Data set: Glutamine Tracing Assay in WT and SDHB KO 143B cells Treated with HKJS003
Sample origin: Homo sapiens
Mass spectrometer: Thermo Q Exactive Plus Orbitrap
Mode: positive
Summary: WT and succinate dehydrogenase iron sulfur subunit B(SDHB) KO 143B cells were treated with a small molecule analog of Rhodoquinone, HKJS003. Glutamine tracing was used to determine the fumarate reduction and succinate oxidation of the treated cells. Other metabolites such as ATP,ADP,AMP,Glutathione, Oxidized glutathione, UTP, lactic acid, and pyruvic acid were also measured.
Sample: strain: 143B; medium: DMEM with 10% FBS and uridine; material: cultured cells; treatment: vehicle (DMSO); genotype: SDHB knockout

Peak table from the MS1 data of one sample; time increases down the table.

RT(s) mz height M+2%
900 142.098 2.9e4 -
902 165.071 3.6e4 -
902 226.905 3.1e4 -
902 169.122 3.0e4 -
902 137.082 2.6e4 -
902 399.014 2.4e4 -
902 137.984 2.3e4 -
902 198.124 2.3e4 -
903 222.149 3.4e4 -
903 132.166 3.3e4 -
903 222.962 3.2e4 -
903 239.201 2.5e4 -
904 475.957 2.5e4 -
906 185.984 3.9e4 -
906 159.100 3.5e4 -
906 256.264 3.3e4 -
906 171.157 2.9e4 -
906 180.067 2.6e4 -
907 220.206 3.1e4 -
907 97.085 2.9e4 -
907 169.097 2.8e4 -
907 159.162 2.6e4 -
907 201.160 2.5e4 -
907 178.159 2.4e4 -
907 273.960 2.3e4 -
909 199.170 2.4e4 -
909 204.923 2.2e4 -
910 83.050 3.0e4 -
913 159.169 1.5e5 -
913 108.057 2.8e4 -
915 180.045 2.4e4 -
916 212.085 2.1e4 -
918 210.113 3.1e4 -
918 178.086 2.9e4 -
919 116.053 2.8e4 -
919 150.128 2.2e4 -
920 248.237 3.2e4 -
920 230.139 2.4e4 -
920 148.087 2.3e4 -
922 198.113 3.7e4 -
922 96.056 3.3e4 -
922 436.342 3.3e4 -
922 138.103 3.2e4 -
922 84.064 2.5e4 -
922 181.031 2.4e4 -
923 123.092 3.1e4 -
923 160.133 3.0e4 -
923 111.045 3.0e4 -
925 214.180 3.3e4 -
925 294.228 3.1e4 -
925 172.112 3.0e4 -
925 200.201 2.8e4 -
926 103.051 2.9e4 -
926 142.142 2.8e4 -
926 214.981 2.5e4 -
928 163.033 2.9e4 -
929 75.103 3.5e4 -
929 309.088 2.8e4 -
931 74.061 4.4e5 -
931 223.118 3.0e4 -
931 198.149 2.7e4 -
931 178.087 2.7e4 -
931 239.164 2.2e4 -
932 116.962 3.3e4 -
932 127.112 3.2e4 -
932 201.160 2.5e4 -
934 118.083 4.9e4 -
934 130.155 3.8e4 -
934 253.216 2.8e4 -
934 120.056 2.4e4 -
935 147.078 4.4e4 -
935 109.065 3.3e4 -
935 137.096 3.3e4 -
935 214.100 2.8e4 -
935 166.098 2.8e4 -
935 163.098 2.3e4 -
936 118.091 5.2e4 -
936 222.149 3.0e4 -
936 145.142 2.7e4 -
936 161.096 2.7e4 -
936 150.128 2.6e4 -
938 88.079 4.0e4 -
938 222.116 3.1e4 -
939 108.058 3.3e4 -
939 218.984 3.2e4 -
939 375.013 2.6e4 -
941 239.201 3.2e4 -
941 160.133 2.7e4 -
942 104.107 2.2e5 -
942 100.040 3.0e4 -
942 213.185 2.8e4 -
942 229.236 2.7e4 -
942 301.992 2.7e4 -
942 167.013 2.4e4 -
944 214.981 2.4e4 -
945 429.279 3.1e4 -
945 237.164 2.9e4 -
945 610.185 2.9e4 -
945 283.227 2.7e4 -
945 151.112 2.6e4 -
947 377.229 2.1e4 -
948 313.176 2.9e4 -
948 186.124 2.6e4 -
951 111.081 3.3e4 -
951 198.113 3.3e4 -
951 116.053 2.4e4 -
952 192.102 3.6e4 -
952 87.094 3.1e4 -
952 84.064 2.8e4 -
952 158.922 2.6e4 -
952 283.263 2.2e4 -
954 196.126 4.0e4 -
954 475.957 4.0e4 -
954 116.962 2.8e4 -
954 298.020 2.2e4 -
955 163.033 2.7e4 -
957 220.206 3.0e4 -
957 383.218 2.9e4 -
957 83.050 2.4e4 -
957 242.999 2.3e4 -
957 137.984 2.3e4 -
958 375.014 3.2e4 -
958 78.956 2.9e4 -
958 154.913 2.2e4 -
960 272.222 3.9e4 -
960 150.027 3.2e4 -
960 178.086 3.1e4 -
960 106.053 3.0e4 -
960 96.056 2.9e4 -
960 214.099 2.8e4 -
960 169.086 2.7e4 -
960 165.071 2.7e4 -
960 131.070 2.6e4 -
961 150.128 2.8e4 -
963 200.201 2.5e4 -
963 438.379 2.5e4 -
963 432.888 2.4e4 -
964 74.104 2.8e4 -
964 94.046 2.7e4 -
964 161.096 2.6e4 -
965 301.992 2.9e4 -
965 239.164 2.9e4 -
965 100.040 2.7e4 -
965 171.142 2.4e4 -
965 400.244 2.3e4 -
965 476.852 2.1e4 -
967 230.139 2.2e4 -
970 111.044 3.0e4 -
970 167.013 2.6e4 -
970 214.981 2.6e4 -
970 206.118 2.6e4 -
970 131.165 2.4e4 -
971 140.071 3.1e4 -
973 130.155 4.3e4 -
973 99.045 2.9e4 -
973 159.100 2.8e4 -
973 383.218 2.6e4 -
974 97.085 2.7e4 -
974 377.926 2.5e4 -
974 212.165 2.2e4 -
974 99.081 2.2e4 -
976 74.103 3.6e4 -
976 222.149 3.5e4 -
976 108.058 2.7e4 -
976 84.064 2.7e4 -
976 253.216 2.4e4 -
977 145.142 2.6e4 -
979 160.097 3.1e4 -
981 399.014 2.8e4 -
981 227.128 2.5e4 -
